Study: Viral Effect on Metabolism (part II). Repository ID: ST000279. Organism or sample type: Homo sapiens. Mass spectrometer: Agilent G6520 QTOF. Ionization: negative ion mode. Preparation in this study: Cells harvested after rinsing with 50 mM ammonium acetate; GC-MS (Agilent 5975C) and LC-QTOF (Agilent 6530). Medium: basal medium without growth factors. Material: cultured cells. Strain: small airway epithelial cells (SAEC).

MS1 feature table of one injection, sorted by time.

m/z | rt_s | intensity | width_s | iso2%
594.965 | 1881 | 1.3e3 | 18 | -
352.036 | 1881 | 1.1e3 | 20 | -
291.099 | 1881 | 9.3e2 | 9 | -
345.086 | 1884 | 9.9e2 | 27 | -
459.309 | 1885 | 9.0e2 | 35 | -
397.133 | 1885 | 9.0e2 | 10 | -
249.974 | 1886 | 7.6e2 | 31 | -
444.971 | 1887 | 1.4e3 | 82 | -
263.099 | 1888 | 9.4e2 | 10 | -
461.289 | 1890 | 9.1e2 | 48 | -
347.012 | 1890 | 8.4e2 | 28 | -
195.037 | 1891 | 7.6e2 | 10 | -
288.909 | 1892 | 1.3e3 | 43 | -
116.999 | 1892 | 1.2e3 | 39 | -
419.244 | 1892 | 9.6e2 | 29 | -
186.972 | 1892 | 9.3e2 | 12 | -
234.924 | 1892 | 9.2e2 | 19 | -
269.041 | 1892 | 8.9e2 | 10 | -
176.983 | 1893 | 8.6e2 | 37 | -
215.035 | 1894 | 1.6e3 | 69 | -
414.254 | 1896 | 1.1e3 | 21 | -
605.996 | 1896 | 1.1e3 | 172 | -
262.077 | 1896 | 1.0e3 | 8 | -
339.201 | 1896 | 8.5e2 | 14 | -
293.177 | 1896 | 8.0e2 | 14 | -
287.101 | 1896 | 7.6e2 | 13 | -
271.081 | 1897 | 1.7e3 | 9 | -
446.270 | 1898 | 8.1e2 | 39 | -
350.114 | 1898 | 7.7e2 | 12 | -
327.015 | 1899 | 1.3e3 | 37 | -
269.247 | 1899 | 1.1e3 | 51 | -
449.282 | 1899 | 9.0e2 | 14 | -
345.088 | 1899 | 8.3e2 | 23 | -
195.039 | 1899 | 7.8e2 | 10 | -
581.363 | 1900 | 1.2e3 | 10 | -
473.284 | 1901 | 8.5e2 | 31 | -
214.912 | 1901 | 7.6e2 | 40 | -
194.936 | 1902 | 1.5e3 | 31 | -
156.949 | 1902 | 1.3e3 | 27 | -
291.101 | 1902 | 1.1e3 | 15 | -
594.962 | 1903 | 1.5e3 | 208 | -
248.048 | 1903 | 1.4e3 | 13 | -
262.073 | 1904 | 1.1e3 | 12 | -
251.019 | 1904 | 7.6e2 | 8 | -
293.172 | 1906 | 8.4e2 | 7 | -
196.993 | 1906 | 7.8e2 | 6 | -
271.085 | 1908 | 1.7e3 | 9 | -
286.102 | 1908 | 1.5e3 | 63 | -
204.913 | 1908 | 8.6e2 | 35 | -
194.986 | 1908 | 8.5e2 | 7 | -
145.032 | 1908 | 7.5e2 | 63 | -
448.263 | 1909 | 1.0e3 | 79 | -
388.815 | 1909 | 9.4e2 | 42 | -
449.286 | 1910 | 8.5e2 | 8 | -
186.976 | 1910 | 7.9e2 | 12 | -
194.905 | 1911 | 1.1e3 | 6 | -
345.091 | 1911 | 9.4e2 | 21 | -
119.136 | 1912 | 1.0e3 | 80 | -
263.101 | 1912 | 8.8e2 | 21 | -
434.286 | 1912 | 7.5e2 | 8 | -
248.052 | 1913 | 1.2e3 | 10 | -
352.036 | 1913 | 1.1e3 | 53 | -
195.033 | 1913 | 9.1e2 | 6 | -
269.046 | 1914 | 9.3e2 | 23 | -
341.026 | 1915 | 1.1e3 | 18 | -
606.003 | 1915 | 8.2e2 | 7 | -
414.249 | 1916 | 1.0e3 | 5 | -
908.053 | 1916 | 8.6e2 | 180 | -
691.973 | 1916 | 7.7e2 | 73 | -
156.947 | 1917 | 1.1e3 | 29 | -
882.993 | 1918 | 8.5e2 | 72 | -
580.962 | 1919 | 8.4e2 | 134 | -
185.154 | 1919 | 8.0e2 | 28 | -
957.970 | 1920 | 1.2e3 | 75 | -
383.118 | 1920 | 1.1e3 | 19 | -
356.993 | 1921 | 9.4e2 | 69 | -
192.903 | 1921 | 7.9e2 | 91 | -
339.203 | 1923 | 9.7e2 | 20 | -
461.288 | 1923 | 7.9e2 | 19 | -
194.937 | 1924 | 1.7e3 | 29 | -
494.971 | 1924 | 1.3e3 | 8 | -
183.007 | 1926 | 1.3e3 | 38 | -
234.923 | 1926 | 1.0e3 | 70 | -
250.031 | 1926 | 7.8e2 | 13 | -
255.026 | 1927 | 1.4e3 | 72 | -
434.292 | 1927 | 9.9e2 | 43 | -
310.902 | 1927 | 8.2e2 | 40 | -
307.010 | 1930 | 1.3e3 | 28 | -
311.169 | 1930 | 1.2e3 | 49 | -
174.956 | 1931 | 1.4e3 | 169 | -
347.011 | 1931 | 8.0e2 | 61 | -
289.117 | 1933 | 7.8e2 | 7 | -
194.985 | 1934 | 8.5e2 | 38 | -
297.151 | 1934 | 8.0e2 | 51 | -
336.900 | 1936 | 1.1e3 | 13 | -
286.049 | 1936 | 1.1e3 | 14 | -
176.984 | 1936 | 8.7e2 | 6 | -
459.305 | 1936 | 8.6e2 | 45 | -
248.049 | 1937 | 1.4e3 | 29 | -
345.089 | 1937 | 9.4e2 | 17 | -
